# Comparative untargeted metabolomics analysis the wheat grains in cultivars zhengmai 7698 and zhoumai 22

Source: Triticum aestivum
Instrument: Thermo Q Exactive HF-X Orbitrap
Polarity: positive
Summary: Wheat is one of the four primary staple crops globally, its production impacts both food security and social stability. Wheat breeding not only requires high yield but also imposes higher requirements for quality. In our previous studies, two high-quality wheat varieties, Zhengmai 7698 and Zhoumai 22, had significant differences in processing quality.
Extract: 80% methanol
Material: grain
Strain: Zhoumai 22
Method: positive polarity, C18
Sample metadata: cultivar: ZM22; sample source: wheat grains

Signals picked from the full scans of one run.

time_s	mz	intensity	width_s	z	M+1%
473	335.189	4.2e6	5	-	-
474	301.214	8.8e6	5	1	20
474	409.193	7.7e6	5	1	25
474	309.242	6.0e6	7	1	19
475	455.241	1.0e7	5	1	29
476	339.191	2.4e7	13	-	-
476	284.295	1.5e7	5	1	20
476	136.004	5.1e6	153	-	-
476	406.264	4.3e6	9	-	-
476	346.272	3.8e6	6	-	-
476	359.256	5.4e6	6	1	26
476	333.174	4.9e6	5	-	-
477	379.113	2.3e7	5	1	13
477	369.162	2.1e7	5	1	17
477	738.548	1.4e7	46	1	47
477	286.310	1.1e7	5	1	19
477	599.263	1.1e7	4	1	28
477	447.101	1.1e7	6	1	17
477	405.123	6.7e6	5	1	16
477	427.357	6.2e6	22	-	-
477	441.084	5.9e6	5	-	-
477	373.097	4.6e6	5	-	-
478	403.232	3.8e6	4	-	-
479	330.300	9.6e6	4	1	23
481	242.284	1.2e7	4	1	19
481	507.308	7.6e6	5	1	32
481	399.769	6.4e6	69	2	51
481	249.182	1.8e7	4	1	15
483	334.235	5.7e6	5	1	21
483	415.282	5.8e6	5	1	31
483	848.538	4.6e6	84	1	49
483	358.164	4.3e6	4	2	35
485	437.303	7.5e6	6	1	30
486	629.402	5.6e6	7	1	40
486	272.198	5.3e6	8	-	-
486	214.217	4.4e6	4	-	-
486	762.984	3.9e6	4	-	-
486	322.272	1.6e7	5	1	20
487	335.219	2.6e7	4	1	16
487	357.201	4.1e6	5	-	-
487	367.245	4.1e6	4	-	-
487	361.235	1.8e7	4	1	24
487	449.339	1.1e7	22	1	31
487	183.063	9.3e6	140	-	-
487	569.345	7.0e6	4	1	33
487	537.338	6.4e6	4	1	33
487	165.061	4.8e6	155	-	-
488	405.261	2.5e7	5	1	25
488	449.287	1.9e7	4	1	29
488	493.313	1.2e7	5	1	29
489	226.217	2.8e7	6	1	16
489	396.456	6.6e6	5	1	26
489	403.245	6.0e6	4	1	21
489	598.416	1.3e7	18	-	-
489	791.527	9.3e6	61	1	46
490	771.407	4.9e6	5	1	46
490	423.283	4.9e6	5	1	22
490	255.232	4.1e6	5	-	-
490	309.240	3.8e6	11	-	-
491	455.240	2.1e7	5	1	30
491	537.356	1.4e7	4	1	37
492	317.115	2.8e7	5	1	22
492	293.209	1.4e7	5	1	19
492	325.162	1.2e7	5	1	17
492	295.133	7.0e6	5	1	19
492	307.261	5.0e6	5	-	-
492	183.138	4.2e6	4	-	-
493	297.242	6.8e6	6	1	22
493	583.361	5.1e6	5	1	34
493	261.221	4.8e6	5	-	-
493	331.224	4.5e6	8	1	19
493	280.263	1.6e7	5	1	19
493	298.274	1.3e7	8	1	22
493	358.164	1.1e7	5	2	42
493	353.268	1.1e7	5	1	26
493	336.230	8.2e6	6	-	-
493	351.250	6.4e6	6	1	21
493	367.214	4.4e6	5	1	25
493	251.237	4.0e6	5	-	-
494	315.193	1.5e7	5	1	22
494	311.258	4.7e6	5	-	-
494	424.896	4.2e6	59	-	-
494	322.271	1.8e7	5	1	24
494	214.216	1.6e7	5	1	15
494	267.193	1.0e7	4	1	15
494	289.175	4.6e6	4	-	-
494	420.214	4.0e6	5	-	-
495	236.198	1.0e7	4	1	13
496	364.282	1.3e7	8	1	21
496	397.293	6.9e6	5	1	24
497	498.259	4.7e6	4	1	22
498	276.232	1.2e7	8	-	-
499	625.319	1.1e7	5	1	32
499	351.221	6.6e6	4	1	20
499	407.240	4.2e6	4	-	-
499	367.261	4.4e6	4	-	-
500	394.329	5.5e6	5	1	24
500	337.205	2.7e7	4	1	20
500	483.271	2.4e7	4	1	29
500	341.206	1.9e7	8	1	23
